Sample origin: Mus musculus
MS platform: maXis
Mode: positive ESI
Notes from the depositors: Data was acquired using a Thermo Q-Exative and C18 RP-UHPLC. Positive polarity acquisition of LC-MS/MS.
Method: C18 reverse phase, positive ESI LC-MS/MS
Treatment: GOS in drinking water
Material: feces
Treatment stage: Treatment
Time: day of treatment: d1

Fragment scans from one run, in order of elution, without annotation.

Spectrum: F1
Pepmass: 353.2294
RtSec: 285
mz: [81.0703, 95.0873, 105.0681, 107.0857, 131.0852, 158.1061, 173.1336, 189.0919, 211.1492, 251.0942, 287.1075, 333.1981, 351.2178, 353.2270]
intensity: [160, 144, 104, 108, 140, 98, 128, 115, 116, 105, 92, 94, 92, 999]

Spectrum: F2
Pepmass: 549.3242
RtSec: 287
mz: [107.0490, 145.0270, 145.1045, 177.0530, 361.2177, 379.2551, 411.2846, 477.3028, 478.3043, 479.3067, 491.3158, 533.3492, 547.3578, 549.3232]
intensity: [23, 20, 28, 24, 25, 22, 29, 457, 89, 37, 37, 21, 142, 999]

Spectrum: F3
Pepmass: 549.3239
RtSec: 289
mz: [95.0835, 135.1123, 232.0826, 381.3227, 477.3022, 478.3037, 491.3134, 529.3536, 531.3517, 546.3419, 547.2576, 547.3143, 547.3636, 549.3228]
intensity: [29, 26, 30, 30, 253, 68, 55, 34, 38, 34, 40, 73, 186, 999]

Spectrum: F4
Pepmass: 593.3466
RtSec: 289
mz: [142.9374, 299.1377, 343.1635, 344.1721, 345.1772, 373.2637, 466.2309, 467.2298, 468.2459, 471.3146, 521.3290, 522.3344, 591.3102, 593.3483]
intensity: [56, 45, 81, 125, 43, 35, 95, 44, 60, 37, 298, 55, 41, 999]

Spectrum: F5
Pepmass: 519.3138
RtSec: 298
mz: [197.1273, 215.1178, 227.1534, 328.2023, 447.2921, 448.2947, 519.3135]
intensity: [48, 61, 42, 40, 910, 235, 999]

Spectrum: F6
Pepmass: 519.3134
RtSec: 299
mz: [215.1172, 447.2924, 448.2949, 449.2975, 519.3129]
intensity: [32, 687, 166, 40, 999]

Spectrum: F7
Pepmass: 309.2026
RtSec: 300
mz: [105.0695, 107.0850, 121.0962, 123.1194, 131.0836, 155.0878, 159.1175, 161.1385, 193.1059, 213.1598, 214.1082, 234.1313, 252.1822, 309.2010]
intensity: [279, 181, 165, 156, 146, 203, 151, 165, 215, 175, 210, 238, 156, 999]

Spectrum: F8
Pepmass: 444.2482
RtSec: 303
mz: [122.0594, 124.0739, 138.0907, 139.0949, 140.1057, 159.1145, 207.1475, 233.1631, 235.1427, 251.1729, 252.1784, 253.1911, 279.1708, 444.2465]
intensity: [183, 101, 999, 94, 198, 86, 147, 90, 79, 322, 91, 102, 99, 149]

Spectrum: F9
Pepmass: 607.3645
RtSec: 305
mz: [110.0724, 145.0263, 177.0537, 196.0733, 353.2198, 364.2129, 405.2103, 413.2604, 481.2664, 535.3432, 536.3475, 569.2456, 605.3615, 607.3643]
intensity: [33, 30, 36, 31, 31, 29, 31, 28, 44, 449, 95, 34, 34, 999]

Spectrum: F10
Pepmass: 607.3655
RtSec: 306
mz: [112.0889, 168.1058, 191.0672, 229.1313, 289.1528, 329.0840, 353.2296, 413.2686, 481.2439, 535.3442, 536.3430, 537.3604, 549.3630, 607.3663]
intensity: [29, 36, 27, 30, 52, 26, 25, 33, 30, 315, 61, 26, 36, 999]

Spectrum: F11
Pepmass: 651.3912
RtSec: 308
mz: [165.0865, 177.0542, 274.1885, 333.2072, 469.2596, 487.2713, 488.2725, 567.2274, 568.2281, 579.3673, 580.3716, 580.4539, 585.2347, 651.3906]
intensity: [29, 34, 27, 24, 29, 48, 46, 74, 29, 195, 107, 25, 57, 999]

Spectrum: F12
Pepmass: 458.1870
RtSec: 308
mz: [135.1178, 163.1154, 183.1054, 185.1343, 196.0844, 225.1645, 253.1112, 317.1760, 319.2410, 335.1867, 335.2340, 336.1876, 337.2032, 353.1975]
intensity: [113, 151, 130, 140, 171, 154, 106, 578, 114, 999, 118, 297, 126, 274]

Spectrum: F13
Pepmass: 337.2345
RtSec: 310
mz: [123.0446, 124.9926, 130.0638, 145.0986, 149.0594, 159.1118, 163.0776, 183.0340, 264.0176, 317.1688, 319.2239, 335.1876, 335.2330, 337.2327]
intensity: [525, 205, 242, 190, 297, 265, 434, 293, 207, 221, 400, 402, 267, 999]

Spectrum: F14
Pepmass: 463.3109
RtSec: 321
mz: [107.0462, 119.0887, 131.0860, 133.0995, 157.0615, 160.1233, 175.1063, 201.1624, 203.1410, 334.2393, 375.1788, 425.2915, 461.2984, 463.3123]
intensity: [74, 91, 132, 77, 88, 87, 93, 74, 74, 73, 74, 85, 141, 999]

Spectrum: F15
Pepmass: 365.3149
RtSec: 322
mz: [95.0867, 155.0773, 161.1359, 167.0810, 170.0740, 175.1136, 180.0737, 184.1179, 187.1144, 199.0239, 225.1665, 300.1423, 330.2747, 363.2496]
intensity: [881, 851, 821, 900, 851, 989, 871, 999, 821, 949, 821, 861, 821, 920]

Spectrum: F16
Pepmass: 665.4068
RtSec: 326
mz: [275.1641, 317.1623, 357.2777, 413.2638, 431.2835, 465.2579, 469.2868, 489.2859, 490.2881, 569.2446, 593.3800, 594.3872, 607.4054, 665.4087]
intensity: [44, 31, 35, 45, 35, 50, 37, 53, 31, 33, 112, 48, 36, 999]

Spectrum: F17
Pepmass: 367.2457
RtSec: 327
mz: [80.9667, 98.0982, 137.0987, 154.0628, 159.1184, 191.1115, 250.0689, 264.0181, 292.8855, 301.1215, 303.1464, 334.3048, 365.2364, 367.2439]
intensity: [86, 86, 80, 93, 137, 79, 75, 98, 76, 77, 80, 147, 208, 999]

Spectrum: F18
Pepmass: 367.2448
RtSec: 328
mz: [95.0846, 98.9815, 119.0880, 131.0834, 145.1008, 194.1134, 246.0083, 283.1192, 348.2967, 349.2295, 356.7179, 365.2359, 365.2618, 367.2433]
intensity: [157, 75, 163, 107, 130, 107, 113, 83, 100, 107, 83, 120, 215, 999]

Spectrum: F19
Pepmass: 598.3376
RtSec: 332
mz: [144.0424, 146.0594, 162.0553, 163.0584, 188.0699, 190.0493, 191.0520, 205.0969, 208.0604, 319.2402, 337.2519, 355.2635, 413.2645, 542.3519]
intensity: [77, 208, 999, 156, 141, 494, 97, 98, 443, 84, 193, 192, 83, 95]

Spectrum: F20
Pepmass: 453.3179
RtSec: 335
mz: [107.0836, 149.0971, 161.1286, 163.1094, 173.1297, 187.1454, 207.1363, 257.1455, 337.2482, 351.1811, 411.2470, 413.2579, 415.2760, 453.3176]
intensity: [107, 103, 96, 90, 104, 90, 93, 96, 91, 222, 115, 206, 86, 999]

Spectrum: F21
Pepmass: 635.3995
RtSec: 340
mz: [563.3778, 564.3807, 565.3814, 635.3993]
intensity: [265, 88, 15, 999]

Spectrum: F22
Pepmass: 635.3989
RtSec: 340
mz: [563.3770, 564.3803, 565.3804, 635.3986]
intensity: [287, 97, 18, 999]

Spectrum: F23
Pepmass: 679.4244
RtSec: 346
mz: [215.1779, 273.1509, 289.1752, 325.2474, 337.2339, 365.2281, 367.2428, 411.2467, 412.2513, 445.2219, 578.3269, 621.4200, 677.4177, 679.4241]
intensity: [34, 37, 31, 60, 95, 46, 61, 114, 36, 61, 33, 55, 63, 999]

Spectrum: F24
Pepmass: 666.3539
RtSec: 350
mz: [127.0872, 155.0804, 157.0612, 173.0948, 185.0915, 214.1203, 242.1124, 254.1135, 306.1113, 313.1460, 337.2366, 353.1946, 363.1284, 371.2109]
intensity: [300, 348, 288, 319, 549, 288, 421, 410, 999, 284, 388, 649, 603, 288]

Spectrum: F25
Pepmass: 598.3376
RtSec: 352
mz: [146.0605, 147.0633, 159.1158, 162.0545, 163.0575, 190.0494, 191.0530, 208.0601, 209.0630, 213.1621, 227.1422, 245.1517, 355.2612, 356.2655]
intensity: [688, 47, 101, 999, 70, 591, 94, 678, 118, 44, 48, 66, 718, 194]

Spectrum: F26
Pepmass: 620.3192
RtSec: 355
mz: [230.0414, 231.0467, 333.9400, 393.9714, 413.2666, 413.9782, 414.2749, 415.9666, 455.9847, 475.9967, 477.9875, 540.0092, 558.0208, 620.3181]
intensity: [999, 137, 77, 78, 298, 97, 88, 111, 89, 80, 84, 246, 72, 731]

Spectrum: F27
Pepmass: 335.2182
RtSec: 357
mz: [81.0716, 133.1049, 135.0879, 135.1194, 145.0972, 149.1296, 151.0750, 153.0775, 184.1136, 191.1061, 203.0667, 205.1207, 209.0327, 335.2203]
intensity: [267, 235, 194, 145, 199, 226, 999, 194, 158, 267, 172, 244, 144, 578]

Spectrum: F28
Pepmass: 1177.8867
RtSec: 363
mz: [339.2680, 357.2806, 358.2828, 375.2895, 785.5931, 786.5952]
intensity: [65, 999, 306, 166, 93, 52]

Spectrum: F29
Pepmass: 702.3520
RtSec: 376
mz: [173.0947, 183.1251, 325.1007, 335.1303, 357.2797, 360.6746, 402.7653, 464.1722, 498.1606, 539.3161, 562.3642, 614.4132, 636.3664, 702.3543]
intensity: [96, 91, 91, 131, 139, 97, 96, 174, 110, 113, 163, 145, 123, 999]

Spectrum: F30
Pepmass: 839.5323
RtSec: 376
mz: [193.1671, 377.2306, 413.2678, 445.2000, 445.2799, 449.2611, 483.3061, 497.3482, 569.0991, 607.2546, 702.3656, 837.4872, 837.5606, 839.5314]
intensity: [34, 46, 55, 54, 39, 37, 33, 31, 34, 33, 35, 51, 32, 999]

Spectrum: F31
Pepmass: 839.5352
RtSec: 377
mz: [103.0581, 135.1181, 188.1494, 273.2320, 355.2585, 372.1551, 380.3000, 449.2575, 487.8750, 490.1481, 511.3376, 576.0204, 607.3625, 839.5318]
intensity: [46, 52, 46, 51, 104, 52, 66, 57, 46, 52, 64, 49, 46, 999]

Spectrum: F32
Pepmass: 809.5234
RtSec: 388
mz: [90.9786, 91.0564, 175.1084, 351.2490, 357.2018, 403.1881, 477.2892, 481.3210, 487.3509, 621.5738, 737.5022, 738.5030, 739.5145, 809.5227]
intensity: [12, 12, 15, 15, 14, 13, 15, 15, 13, 12, 68, 48, 14, 999]

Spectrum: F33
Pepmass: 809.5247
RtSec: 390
mz: [338.1874, 351.2455, 385.2223, 411.2194, 515.6597, 520.4832, 671.8932, 675.9079, 737.5047, 738.5003, 739.5196, 789.1691, 806.4747, 809.5235]
intensity: [8, 12, 8, 9, 7, 7, 7, 7, 68, 21, 12, 7, 8, 999]

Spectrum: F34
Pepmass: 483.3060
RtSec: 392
mz: [105.0710, 131.0905, 162.0939, 209.0958, 263.9143, 303.1453, 334.2393, 351.2489, 369.0813, 427.2830, 446.2781, 453.2853, 481.3281, 483.3071]
intensity: [148, 109, 109, 85, 81, 106, 92, 100, 86, 118, 119, 171, 268, 999]

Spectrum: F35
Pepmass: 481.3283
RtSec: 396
mz: [161.0909, 161.1311, 167.1081, 184.1189, 191.1030, 308.2940, 313.2133, 341.2112, 397.2727, 409.1455, 426.9887, 446.2773, 479.2703, 481.3268]
intensity: [96, 97, 88, 79, 95, 87, 190, 99, 203, 77, 78, 194, 80, 999]

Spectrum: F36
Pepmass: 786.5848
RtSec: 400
mz: [382.2924, 383.2947, 427.2821, 428.2848, 429.2877]
intensity: [772, 172, 999, 305, 50]

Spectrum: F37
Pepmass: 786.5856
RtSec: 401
mz: [379.2445, 382.2923, 383.2218, 383.2948, 384.2953, 425.2630, 427.2816, 428.2854, 429.2900, 445.2916]
intensity: [58, 943, 66, 204, 56, 58, 999, 417, 47, 52]

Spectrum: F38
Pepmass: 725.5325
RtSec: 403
mz: [425.2651, 426.2690, 427.2816, 428.2844]
intensity: [361, 111, 999, 259]

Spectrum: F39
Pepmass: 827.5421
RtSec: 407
mz: [425.2651, 426.2681, 427.2800, 428.2834]
intensity: [999, 201, 345, 58]

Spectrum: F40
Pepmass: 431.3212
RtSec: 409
mz: [95.0865, 105.0724, 106.0664, 135.0786, 137.0882, 153.1006, 159.1162, 185.1329, 327.1958, 333.1736, 369.1732, 428.2808, 429.2830, 431.3218]
intensity: [52, 81, 64, 66, 58, 84, 53, 53, 53, 53, 53, 68, 106, 999]

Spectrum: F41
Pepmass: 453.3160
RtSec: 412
mz: [95.0857, 97.1044, 105.0738, 107.0914, 121.1019, 131.0840, 135.1244, 149.0953, 219.1428, 248.1767, 269.1884, 317.2428, 337.2095, 417.2479]
intensity: [999, 820, 655, 655, 757, 780, 749, 897, 624, 632, 679, 687, 983, 640]

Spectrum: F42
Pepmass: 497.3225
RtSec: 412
mz: [79.0559, 97.1024, 164.9208, 260.9999, 274.1461, 315.1628, 341.9008, 369.1848, 448.8824, 470.8141, 480.3368, 491.3545, 495.3069, 497.3216]
intensity: [98, 68, 69, 72, 71, 68, 69, 89, 77, 72, 85, 72, 141, 999]

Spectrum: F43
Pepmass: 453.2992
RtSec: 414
mz: [149.0941, 174.0874, 187.1101, 201.1217, 206.1657, 211.1449, 219.1812, 229.1215, 281.0788, 317.2447, 337.2039, 355.2124, 406.0397, 453.3012]
intensity: [177, 114, 150, 124, 107, 105, 112, 103, 122, 127, 182, 143, 105, 999]

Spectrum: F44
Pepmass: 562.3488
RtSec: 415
mz: [115.0805, 190.0847, 201.0951, 259.1368, 353.1991, 391.2448, 429.2469, 429.2896, 497.3212, 526.3396, 526.8434, 527.3444, 527.8408, 562.3503]
intensity: [43, 57, 62, 50, 44, 57, 63, 48, 59, 543, 307, 65, 82, 999]

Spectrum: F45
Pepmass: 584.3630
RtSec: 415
mz: [104.0735, 131.0703, 161.1008, 252.2884, 257.0930, 301.1380, 317.2116, 349.2206, 395.2440, 543.3047, 548.3510, 548.8536, 549.3568, 584.3629]
intensity: [47, 62, 43, 43, 41, 55, 57, 45, 43, 42, 540, 251, 88, 999]

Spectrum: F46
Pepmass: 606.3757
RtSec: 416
mz: [109.1026, 117.0889, 131.0690, 144.0750, 301.1379, 307.2254, 309.1706, 314.8874, 335.1238, 355.2581, 570.3643, 570.8694, 571.3739, 606.3760]
intensity: [85, 95, 82, 75, 87, 89, 77, 76, 83, 75, 583, 319, 107, 999]

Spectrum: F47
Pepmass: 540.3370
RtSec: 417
mz: [121.0985, 201.0954, 203.1707, 230.1113, 301.1410, 418.3039, 429.2926, 433.2653, 464.1857, 504.3233, 504.8223, 505.8173, 511.8395, 540.3364]
intensity: [62, 78, 100, 62, 97, 64, 65, 76, 62, 446, 238, 94, 82, 999]

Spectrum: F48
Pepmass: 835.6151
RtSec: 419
mz: [425.2720, 427.2866, 429.3026, 430.3052, 431.3147, 447.3127, 448.3145]
intensity: [62, 66, 999, 257, 71, 148, 62]

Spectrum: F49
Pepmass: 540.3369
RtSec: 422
mz: [87.0457, 92.0625, 129.0997, 235.0935, 301.1391, 303.1423, 332.1852, 419.2303, 423.2175, 447.2343, 511.3367, 511.8289, 537.3409, 540.3357]
intensity: [37, 37, 54, 46, 117, 68, 37, 48, 40, 43, 45, 46, 54, 999]

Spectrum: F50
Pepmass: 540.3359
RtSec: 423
mz: [133.1024, 203.1139, 240.1436, 301.1421, 353.1901, 371.2141, 403.1831, 424.2773, 498.3486, 504.3228, 505.3250, 511.3379, 511.8288, 540.3351]
intensity: [94, 71, 71, 126, 81, 73, 75, 84, 79, 85, 88, 116, 77, 999]

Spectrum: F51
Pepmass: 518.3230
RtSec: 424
mz: [119.0854, 176.9902, 195.0009, 245.1291, 293.9098, 317.1516, 392.7694, 405.7463, 433.2513, 489.3206, 489.8247, 502.7128, 515.2932, 518.3197]
intensity: [74, 67, 77, 51, 54, 58, 50, 59, 63, 59, 66, 52, 52, 999]

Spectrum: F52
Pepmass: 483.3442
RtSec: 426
mz: [121.1029, 123.0446, 173.1331, 273.1856, 331.1765, 331.2326, 354.3293, 415.3047, 447.2512, 465.2700, 481.3242, 481.3679, 481.4261, 483.3441]
intensity: [34, 43, 36, 30, 43, 29, 35, 29, 39, 29, 72, 35, 29, 999]

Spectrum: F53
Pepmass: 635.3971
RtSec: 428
mz: [107.0905, 230.1162, 284.1363, 335.1194, 339.2114, 371.2385, 398.9796, 430.3142, 599.3852, 599.8898, 600.3816, 600.8870, 631.8552, 635.3958]
intensity: [45, 109, 39, 58, 38, 49, 44, 49, 267, 200, 113, 49, 46, 999]

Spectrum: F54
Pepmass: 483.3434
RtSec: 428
mz: [117.0548, 146.0599, 149.0966, 193.9467, 244.2088, 258.2865, 269.1460, 306.8868, 313.1963, 397.0877, 445.2712, 481.2859, 481.3296, 483.3432]
intensity: [138, 78, 127, 70, 68, 80, 70, 78, 92, 70, 80, 153, 83, 999]

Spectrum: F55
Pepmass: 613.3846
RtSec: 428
mz: [81.0704, 131.0708, 301.1394, 332.2253, 335.1216, 405.1982, 529.2926, 577.3725, 577.6401, 577.8724, 578.3722, 578.8817, 611.3608, 613.3821]
intensity: [54, 93, 86, 68, 60, 54, 55, 369, 92, 421, 129, 55, 57, 999]

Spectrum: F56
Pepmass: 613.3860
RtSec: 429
mz: [156.1288, 184.1109, 201.0907, 256.1633, 301.1415, 331.2226, 407.2139, 577.3744, 577.8729, 578.3799, 610.3746, 611.3585, 611.4100, 613.3842]
intensity: [47, 49, 55, 46, 84, 46, 67, 281, 191, 137, 53, 50, 49, 999]

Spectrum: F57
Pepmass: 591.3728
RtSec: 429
mz: [131.0733, 163.0725, 230.1215, 313.2205, 315.2354, 339.2195, 385.2170, 386.0969, 408.3299, 555.3621, 555.8622, 556.3640, 589.3770, 591.3730]
intensity: [102, 52, 76, 76, 68, 55, 54, 57, 53, 401, 359, 94, 55, 999]

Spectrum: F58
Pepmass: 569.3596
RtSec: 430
mz: [131.0706, 140.0707, 165.0887, 301.1366, 302.1442, 310.1923, 324.2542, 449.2557, 504.8286, 533.3434, 533.8501, 534.3502, 540.3666, 569.3585]
intensity: [113, 73, 147, 73, 109, 74, 120, 76, 74, 321, 348, 87, 76, 999]

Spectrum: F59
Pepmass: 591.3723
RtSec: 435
mz: [103.0445, 109.0769, 301.1465, 331.2133, 339.2282, 346.2776, 357.2305, 390.2454, 455.3354, 456.3354, 555.3544, 562.3718, 562.8691, 591.3716]
intensity: [28, 28, 44, 30, 56, 27, 56, 31, 46, 40, 60, 77, 46, 999]

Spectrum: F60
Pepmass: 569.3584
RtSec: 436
mz: [115.0785, 117.0892, 147.0807, 177.1249, 249.1801, 281.2289, 301.1406, 303.1411, 325.1761, 533.3619, 533.8547, 540.3528, 561.5839, 569.3577]
intensity: [25, 25, 21, 20, 25, 21, 31, 24, 20, 33, 41, 27, 26, 999]

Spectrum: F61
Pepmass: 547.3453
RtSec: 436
mz: [103.0400, 139.9838, 157.1241, 181.0409, 313.2029, 317.1532, 333.1034, 343.2349, 373.2221, 375.1971, 512.3115, 518.3404, 518.8411, 547.3450]
intensity: [52, 34, 48, 31, 39, 38, 33, 38, 40, 54, 30, 54, 66, 999]

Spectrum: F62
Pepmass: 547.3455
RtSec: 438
mz: [79.0658, 89.0586, 99.0811, 103.0398, 144.0751, 166.0818, 236.0787, 267.1279, 301.1453, 304.9903, 345.2362, 417.3452, 518.3415, 547.3449]
intensity: [49, 42, 51, 63, 49, 56, 53, 42, 54, 42, 72, 41, 91, 999]

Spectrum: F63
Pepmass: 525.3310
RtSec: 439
mz: [115.0769, 119.0791, 173.0711, 173.1393, 175.1039, 353.0883, 380.1009, 481.3654, 482.3645, 483.3953, 489.3275, 496.3245, 496.8316, 525.3279]
intensity: [170, 107, 114, 135, 100, 103, 100, 197, 114, 106, 128, 187, 146, 999]

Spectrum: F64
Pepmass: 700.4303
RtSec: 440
mz: [147.1167, 232.1344, 273.2089, 277.1938, 415.1916, 543.3467, 612.4131, 612.9159, 613.4236, 613.9138, 665.3951, 697.4702, 698.4247, 700.4386]
intensity: [105, 103, 97, 98, 123, 104, 999, 940, 382, 143, 99, 129, 104, 130]

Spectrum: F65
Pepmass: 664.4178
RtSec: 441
mz: [131.0710, 175.1433, 321.2400, 346.2697, 355.2124, 365.1978, 373.2601, 571.3062, 628.4061, 628.9139, 629.1551, 629.4067, 635.4987, 664.4178]
intensity: [79, 102, 79, 75, 90, 96, 73, 100, 396, 452, 75, 201, 74, 999]

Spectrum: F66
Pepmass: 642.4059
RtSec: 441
mz: [133.1006, 279.2252, 323.6969, 339.2246, 340.2304, 343.2188, 344.2295, 346.2693, 357.2407, 555.9422, 606.3922, 606.8944, 607.8937, 642.4068]
intensity: [58, 84, 59, 58, 56, 143, 77, 201, 53, 52, 474, 312, 80, 999]

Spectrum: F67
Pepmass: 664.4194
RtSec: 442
mz: [321.2365, 342.2097, 343.2227, 345.2330, 355.2163, 355.2408, 365.1974, 366.2951, 508.9417, 628.4058, 628.9101, 629.4080, 635.4033, 664.4169]
intensity: [117, 105, 259, 83, 127, 146, 86, 101, 77, 190, 183, 148, 94, 999]

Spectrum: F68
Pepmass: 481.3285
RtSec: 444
mz: [86.1006, 107.0864, 139.1101, 146.0648, 196.1207, 248.9351, 300.8936, 308.2276, 312.1947, 332.9216, 343.2203, 387.8449, 463.3116, 481.3295]
intensity: [120, 115, 128, 113, 121, 115, 152, 121, 131, 121, 223, 136, 149, 999]

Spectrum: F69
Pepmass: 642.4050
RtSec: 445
mz: [89.0585, 103.0377, 175.1306, 321.2339, 322.8674, 343.2203, 344.2263, 346.2760, 359.1893, 606.3976, 613.4021, 613.9045, 614.3907, 642.4057]
intensity: [39, 64, 41, 39, 45, 72, 45, 44, 42, 76, 81, 52, 46, 999]

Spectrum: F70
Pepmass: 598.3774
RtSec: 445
mz: [245.1852, 309.2413, 311.2482, 321.2343, 327.2253, 452.4523, 507.6773, 561.3504, 562.3681, 562.8664, 569.3785, 569.8655, 595.8521, 598.3769]
intensity: [35, 40, 38, 37, 43, 32, 30, 34, 126, 110, 56, 37, 30, 999]

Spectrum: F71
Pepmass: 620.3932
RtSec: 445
mz: [321.2370, 329.9608, 346.2695, 371.2117, 393.9664, 475.9891, 477.9917, 540.0060, 558.0125, 584.3855, 584.8805, 585.3780, 591.3895, 620.3906]
intensity: [82, 40, 53, 44, 41, 81, 57, 110, 74, 88, 50, 44, 97, 999]

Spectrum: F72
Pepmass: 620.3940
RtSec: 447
mz: [267.9571, 289.1252, 289.9444, 301.1361, 321.2384, 322.2688, 393.9661, 475.9989, 477.9892, 540.0056, 558.0101, 591.3867, 591.8940, 620.3907]
intensity: [31, 35, 38, 30, 36, 46, 52, 35, 56, 163, 32, 37, 76, 999]

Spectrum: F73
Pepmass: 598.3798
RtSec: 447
mz: [117.0906, 133.0852, 175.1328, 209.0902, 301.1378, 303.1379, 321.2052, 321.2413, 327.2343, 475.9525, 562.3694, 569.3781, 569.8758, 598.3779]
intensity: [21, 36, 57, 25, 78, 25, 32, 39, 32, 23, 44, 22, 32, 999]

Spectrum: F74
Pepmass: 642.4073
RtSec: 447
mz: [79.0675, 103.0398, 117.0917, 197.1159, 333.1531, 345.2000, 346.2665, 399.2102, 606.9047, 613.4059, 613.4755, 613.8985, 614.4039, 642.4051]
intensity: [24, 30, 31, 28, 45, 24, 27, 26, 33, 61, 33, 84, 49, 999]

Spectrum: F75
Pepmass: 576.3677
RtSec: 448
mz: [108.0845, 117.0895, 133.1152, 191.0538, 203.1087, 301.1389, 317.1579, 322.2605, 375.1949, 433.2489, 540.3593, 547.3605, 547.8602, 576.3661]
intensity: [31, 36, 28, 26, 27, 44, 37, 30, 32, 30, 38, 80, 33, 999]

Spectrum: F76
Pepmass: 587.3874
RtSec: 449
mz: [103.0413, 117.0875, 159.1315, 205.1057, 279.2369, 285.1336, 301.1392, 343.1800, 361.1795, 389.2584, 419.2189, 420.2307, 477.2744, 584.3455]
intensity: [922, 563, 420, 906, 625, 871, 640, 651, 830, 559, 999, 487, 640, 451]

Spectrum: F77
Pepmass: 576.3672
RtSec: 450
mz: [161.0758, 175.1323, 237.9679, 317.1528, 375.1986, 390.8499, 433.2409, 445.2720, 540.3229, 540.8643, 547.3632, 547.8626, 571.4528, 576.3661]
intensity: [38, 59, 25, 36, 37, 23, 27, 23, 36, 30, 97, 29, 28, 999]

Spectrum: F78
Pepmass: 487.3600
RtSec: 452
mz: [107.0885, 149.1418, 248.9163, 257.1123, 291.0273, 301.2523, 312.1077, 328.9544, 371.8405, 375.3140, 397.2624, 485.3218, 485.3767, 487.3594]
intensity: [66, 64, 62, 67, 62, 66, 61, 73, 64, 65, 82, 85, 102, 999]

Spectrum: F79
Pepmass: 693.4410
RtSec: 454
mz: [104.0838, 131.0732, 177.1249, 224.1417, 333.9818, 341.1773, 371.2314, 423.1432, 503.3292, 657.4282, 657.9354, 690.9429, 691.9205, 693.4388]
intensity: [77, 67, 60, 63, 60, 60, 86, 60, 61, 164, 211, 63, 69, 999]

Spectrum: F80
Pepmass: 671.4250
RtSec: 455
mz: [132.0713, 145.0744, 145.1007, 178.1131, 229.1546, 415.3296, 630.8871, 635.4153, 635.9188, 636.4096, 638.8915, 668.4044, 669.4020, 671.4287]
intensity: [60, 69, 86, 53, 58, 55, 60, 240, 158, 135, 62, 156, 106, 999]

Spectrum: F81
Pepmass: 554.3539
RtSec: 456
mz: [155.0700, 223.1101, 271.1155, 312.2476, 370.8842, 447.2560, 495.3501, 510.3198, 516.3508, 517.3386, 525.3563, 525.8508, 526.8477, 554.3538]
intensity: [55, 77, 53, 56, 57, 86, 56, 54, 54, 54, 103, 111, 70, 999]

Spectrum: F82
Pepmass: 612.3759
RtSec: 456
mz: [115.0784, 149.1296, 203.1425, 231.0936, 263.2335, 325.2205, 375.2007, 382.9743, 547.3749, 552.6820, 576.3664, 576.8716, 577.3658, 612.3773]
intensity: [53, 57, 54, 55, 75, 62, 91, 51, 62, 101, 245, 304, 152, 999]

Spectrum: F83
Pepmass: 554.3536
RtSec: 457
mz: [79.0640, 117.0896, 177.1275, 236.1130, 273.1543, 301.1458, 315.3675, 331.1676, 368.7571, 380.3838, 447.1992, 525.3485, 525.8582, 554.3525]
intensity: [75, 190, 71, 64, 63, 130, 71, 93, 81, 71, 66, 124, 76, 999]

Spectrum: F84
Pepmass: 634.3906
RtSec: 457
mz: [106.0746, 158.9700, 175.1275, 189.1131, 301.1443, 344.7998, 500.9811, 536.3167, 540.3434, 598.3789, 598.8803, 599.3821, 631.4608, 634.3927]
intensity: [120, 120, 115, 115, 161, 113, 141, 113, 113, 232, 207, 276, 140, 999]

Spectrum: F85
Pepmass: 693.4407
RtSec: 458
mz: [98.0608, 116.0829, 117.0913, 144.0705, 157.1215, 175.1382, 301.1334, 319.1365, 657.9301, 664.4409, 664.9400, 665.9648, 668.8820, 693.4399]
intensity: [28, 29, 35, 27, 42, 28, 30, 31, 37, 66, 34, 30, 32, 999]

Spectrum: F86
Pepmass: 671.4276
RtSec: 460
mz: [117.0927, 233.1748, 333.1532, 338.2098, 348.2871, 349.2893, 565.3219, 635.3777, 635.9009, 642.4257, 642.9274, 643.9067, 668.4062, 671.4272]
intensity: [34, 21, 42, 21, 343, 55, 20, 22, 23, 55, 69, 21, 36, 999]

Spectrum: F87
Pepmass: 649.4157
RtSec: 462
mz: [177.1226, 289.1310, 321.2430, 347.1678, 348.2930, 349.2899, 405.2081, 463.2579, 613.3926, 620.4125, 620.9151, 621.4165, 641.9768, 649.4147]
intensity: [17, 30, 42, 22, 32, 17, 16, 15, 21, 54, 44, 20, 16, 999]

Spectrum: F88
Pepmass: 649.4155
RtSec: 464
mz: [169.1553, 317.1762, 321.2367, 336.2642, 406.2097, 454.2692, 471.3794, 545.3748, 620.4106, 620.9072, 621.4193, 646.3955, 647.4410, 649.4147]
intensity: [36, 45, 38, 53, 37, 37, 49, 36, 72, 75, 45, 38, 53, 999]

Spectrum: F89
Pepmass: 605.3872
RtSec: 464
mz: [85.0305, 165.0878, 301.1423, 317.1570, 326.1913, 331.2225, 376.2043, 433.2359, 547.3530, 549.3411, 576.3842, 576.8894, 577.3902, 605.3868]
intensity: [20, 34, 23, 33, 19, 30, 19, 28, 28, 19, 54, 49, 27, 999]

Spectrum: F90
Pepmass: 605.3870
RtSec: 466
mz: [108.0845, 164.9208, 165.0920, 232.0587, 301.1456, 317.1601, 433.2339, 471.3351, 547.6883, 561.2209, 576.3868, 577.3761, 603.3708, 605.3865]
intensity: [35, 54, 56, 40, 34, 39, 43, 70, 43, 41, 49, 49, 40, 999]

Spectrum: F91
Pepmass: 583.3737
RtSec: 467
mz: [99.0821, 117.0914, 135.0025, 175.1329, 282.0828, 301.1425, 331.2081, 487.2211, 528.0137, 528.3361, 528.6926, 554.3672, 554.8746, 583.3726]
intensity: [40, 47, 40, 57, 45, 69, 69, 39, 95, 40, 42, 155, 57, 999]
